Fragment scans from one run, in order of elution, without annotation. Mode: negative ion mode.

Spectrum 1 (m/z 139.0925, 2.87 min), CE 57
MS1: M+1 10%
51.2800 27
53.7315 25
78.3234 28
86.9239 25
93.5773 23
96.3469 26
125.1070 24
126.8237 31
131.4263 25
139.0920 100

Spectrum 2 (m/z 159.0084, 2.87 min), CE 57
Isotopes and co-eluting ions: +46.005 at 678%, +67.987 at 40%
68.9957 4
75.0053 4
87.0066 7
92.9957 4
105.0178 6
114.9335 4
116.9286 5
131.0135 100
159.0083 18

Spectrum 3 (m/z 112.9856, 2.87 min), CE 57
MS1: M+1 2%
68.9958 100
112.9854 3

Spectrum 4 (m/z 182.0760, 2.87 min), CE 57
138.0863 21
139.0924 100
182.0761 19

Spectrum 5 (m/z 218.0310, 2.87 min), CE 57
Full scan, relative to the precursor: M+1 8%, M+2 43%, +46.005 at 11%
53.1316 4
54.0783 4
75.9991 4
90.5151 6
141.7365 5
218.0311 100

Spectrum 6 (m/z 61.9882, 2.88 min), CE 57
61.9883 100

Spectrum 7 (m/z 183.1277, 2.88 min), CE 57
139.0924 100

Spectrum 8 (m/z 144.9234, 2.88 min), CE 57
67.9561 16
80.9957 34
87.0086 18
100.0063 17
104.9099 17
115.9206 100
116.9218 17
119.1211 17

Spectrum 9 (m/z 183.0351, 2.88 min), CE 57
139.0924 100

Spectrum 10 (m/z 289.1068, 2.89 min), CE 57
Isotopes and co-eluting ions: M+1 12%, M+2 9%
99.9052 9
112.9483 7
131.9720 7
139.0929 11
183.0822 100
204.9905 10

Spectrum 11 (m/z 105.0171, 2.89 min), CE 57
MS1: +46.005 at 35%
58.0307 73
59.0303 82
61.0289 100
66.0206 80
69.0065 86
69.0106 80
74.8880 97
74.8998 79
83.9887 83
99.9829 80

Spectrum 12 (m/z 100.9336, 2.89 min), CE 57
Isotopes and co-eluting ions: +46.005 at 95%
99.9258 100
100.9040 5
100.9258 5
100.9330 9

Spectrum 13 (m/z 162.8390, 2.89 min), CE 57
92.9957 13
104.8689 3
117.8535 3
118.9926 34
142.9929 6
162.8392 100

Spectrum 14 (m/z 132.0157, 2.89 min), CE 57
56.9334 93
59.2626 97
86.2147 100
91.2164 95

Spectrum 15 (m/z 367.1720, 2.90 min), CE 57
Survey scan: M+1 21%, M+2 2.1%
94.0661 5
139.0923 26
183.0822 100
232.9843 5
243.0050 6

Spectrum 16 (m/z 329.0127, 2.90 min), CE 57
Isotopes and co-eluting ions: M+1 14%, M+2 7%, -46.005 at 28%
63.9496 9
69.0753 9
115.9533 9
139.0926 33
168.9892 27
191.9647 10
193.9855 22
195.0275 12
239.0173 100
283.0073 95
319.0106 9

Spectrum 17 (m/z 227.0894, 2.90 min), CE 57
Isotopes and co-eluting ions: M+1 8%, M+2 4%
92.9958 48
118.0915 6
139.0928 28
142.9931 35
162.9984 32
165.0717 100
183.0822 96
196.1340 6
227.0897 75

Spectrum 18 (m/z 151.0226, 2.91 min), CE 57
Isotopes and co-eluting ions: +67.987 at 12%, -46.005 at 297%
105.0168 43
126.9866 13
131.0135 100
136.0156 12

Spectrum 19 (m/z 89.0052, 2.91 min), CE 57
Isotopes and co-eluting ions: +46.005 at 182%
58.1505 100

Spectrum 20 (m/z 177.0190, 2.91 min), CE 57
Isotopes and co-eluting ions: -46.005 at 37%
71.8227 9
77.3312 10
77.5833 11
92.9957 100
93.5759 11
113.0022 33
113.2491 9
131.0156 10

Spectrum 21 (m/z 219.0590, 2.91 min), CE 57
79.9698 30
87.0068 44
105.0708 39
132.9910 40
135.0063 48
139.0918 40
173.0276 62
178.9903 50
183.0816 100
198.9815 83

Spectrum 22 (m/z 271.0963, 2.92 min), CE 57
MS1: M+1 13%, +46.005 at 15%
69.9994 4
103.9658 4
116.9958 5
165.0713 5
183.0829 20
209.0787 100
212.9544 5
230.9876 5
253.0843 6

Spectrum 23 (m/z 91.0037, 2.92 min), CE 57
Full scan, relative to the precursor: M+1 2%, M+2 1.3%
62.9335 89
73.9153 100
87.5224 98

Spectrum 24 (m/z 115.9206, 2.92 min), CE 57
65.0472 3
65.8780 4
68.4996 4
99.9258 78
114.1787 4
115.9206 100

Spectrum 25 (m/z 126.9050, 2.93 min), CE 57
125.4747 1
126.8809 2
126.9049 100
126.9344 2

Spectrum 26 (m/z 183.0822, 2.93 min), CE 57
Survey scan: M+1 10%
139.0925 93
183.0822 100

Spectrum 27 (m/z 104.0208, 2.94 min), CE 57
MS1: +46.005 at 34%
59.3598 79
60.6570 95
74.0129 100

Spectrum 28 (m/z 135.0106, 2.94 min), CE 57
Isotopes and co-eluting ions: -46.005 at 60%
52.3286 44
53.2137 50
80.9652 100
84.6112 61
95.2527 54
96.6251 49

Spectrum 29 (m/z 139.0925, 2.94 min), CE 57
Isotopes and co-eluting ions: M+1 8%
51.9644 14
139.0925 100

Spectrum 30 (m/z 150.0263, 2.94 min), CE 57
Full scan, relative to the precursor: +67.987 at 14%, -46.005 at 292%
52.1983 19
56.8693 16
104.0208 29
122.9756 27
130.0168 100

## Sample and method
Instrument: Thermo Q Exactive HF hybrid Orbitrap
Study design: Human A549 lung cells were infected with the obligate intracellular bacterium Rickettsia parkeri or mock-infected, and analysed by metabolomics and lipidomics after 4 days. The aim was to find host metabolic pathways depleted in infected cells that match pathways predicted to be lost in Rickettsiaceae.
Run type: blank
Study: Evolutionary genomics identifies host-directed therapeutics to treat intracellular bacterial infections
